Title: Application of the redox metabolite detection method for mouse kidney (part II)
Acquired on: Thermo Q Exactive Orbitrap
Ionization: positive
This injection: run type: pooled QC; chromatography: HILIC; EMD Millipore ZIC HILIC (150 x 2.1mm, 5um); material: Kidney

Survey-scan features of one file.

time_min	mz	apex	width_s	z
1.96	799.667	1.4e5	10	-
1.98	332.207	3.4e5	13	-
1.98	434.084	2.6e5	10	-
1.98	448.291	1.5e5	7	-
2.01	526.314	4.6e5	9	-
2.01	345.274	3.6e5	9	-
2.01	369.351	3.1e5	13	-
2.01	466.329	2.9e5	12	-
2.01	555.293	2.1e5	10	-
2.01	184.181	1.7e5	10	-
2.01	476.374	1.6e5	9	-
2.03	456.405	4.6e5	13	-
2.03	621.303	4.5e5	12	-
2.03	472.342	4.2e5	19	-
2.03	361.273	4.0e5	10	-
2.03	570.354	3.9e5	9	-
2.03	675.542	3.4e5	16	-
2.03	480.404	3.0e5	15	-
2.03	645.303	1.8e5	15	-
2.03	87.287	1.3e5	9	-
2.03	554.287	1.3e5	10	-
2.03	125.000	9.6e4	12	-
2.05	580.361	4.5e5	10	-
2.05	548.370	2.8e5	13	-
2.05	414.357	1.9e5	9	-
2.05	623.318	1.6e5	10	-
2.08	478.293	3.8e5	13	-
2.08	446.326	3.8e5	12	-
2.08	480.344	3.4e5	18	-
2.08	510.392	2.5e5	18	-
2.08	388.226	1.9e5	9	-
2.08	192.138	1.8e5	69	-
2.10	550.387	4.1e5	12	-
2.10	496.302	3.8e5	10	-
2.10	464.313	3.7e5	19	-
2.10	438.298	3.5e5	16	-
2.10	277.100	2.2e5	7	-
2.10	89.842	1.8e5	16	-
2.13	116.061	2.4e5	6	-
2.13	374.084	2.3e5	6	-
2.15	371.326	4.3e5	16	-
2.15	566.381	3.9e5	15	-
2.15	442.353	3.0e5	18	-
2.15	228.232	2.9e5	15	-
2.15	129.070	2.5e5	12	-
2.18	468.309	2.9e5	9	-
2.20	240.195	4.6e5	12	-
2.20	812.670	4.5e5	32	-
2.20	116.062	4.5e5	6	-
2.20	165.010	3.2e5	16	-
2.20	152.026	2.9e5	15	-
2.20	236.084	2.4e5	12	-
2.20	251.120	2.3e5	9	-
2.20	141.010	2.2e5	15	-
2.20	195.101	2.2e5	19	-
2.22	725.557	4.2e5	34	-
2.22	189.046	3.9e5	15	-
2.22	787.665	3.4e5	25	-
2.22	440.337	2.8e5	13	-
2.22	562.326	2.7e5	22	-
2.22	128.062	2.6e5	12	-
2.22	414.131	2.6e5	7	-
2.25	165.047	4.1e5	13	-
2.25	239.995	2.8e5	15	-
2.25	226.180	2.7e5	7	-
2.25	244.190	2.6e5	9	-
2.27	180.102	2.0e5	7	-
2.30	348.064	4.0e5	12	-
2.30	146.118	2.5e5	6	-
2.30	750.541	2.0e5	7	-
2.30	388.254	1.7e5	7	-
2.32	222.068	3.5e5	12	-
2.32	254.058	3.2e5	4	-
2.32	206.073	2.7e5	7	-
2.32	227.078	2.6e5	9	-
2.32	414.321	1.8e5	13	-
2.35	152.128	3.8e5	10	-
2.35	344.227	2.2e5	10	-
2.35	342.264	1.9e5	9	-
2.35	144.138	1.9e5	10	-
2.35	164.074	1.7e5	7	-
2.35	447.347	1.7e5	344	-
2.35	223.169	1.6e5	10	-
2.35	790.618	1.1e5	24	-
2.35	87.399	8.6e4	9	-
2.37	245.185	3.3e5	9	-
2.37	241.179	3.2e5	7	-
2.37	230.066	2.6e5	6	-
2.37	388.305	2.1e5	9	-
2.37	610.184	2.1e5	9	-
2.37	748.613	1.5e5	12	-
2.37	81.730	1.3e5	19	-
2.40	218.066	4.1e5	10	-
2.40	333.020	2.6e5	12	-
2.40	772.526	2.4e5	12	-
2.40	386.290	2.3e5	6	-
2.40	270.089	2.3e5	9	-
2.40	374.063	1.6e5	77	-
2.40	184.181	1.6e5	13	-
2.40	384.274	1.5e5	9	-
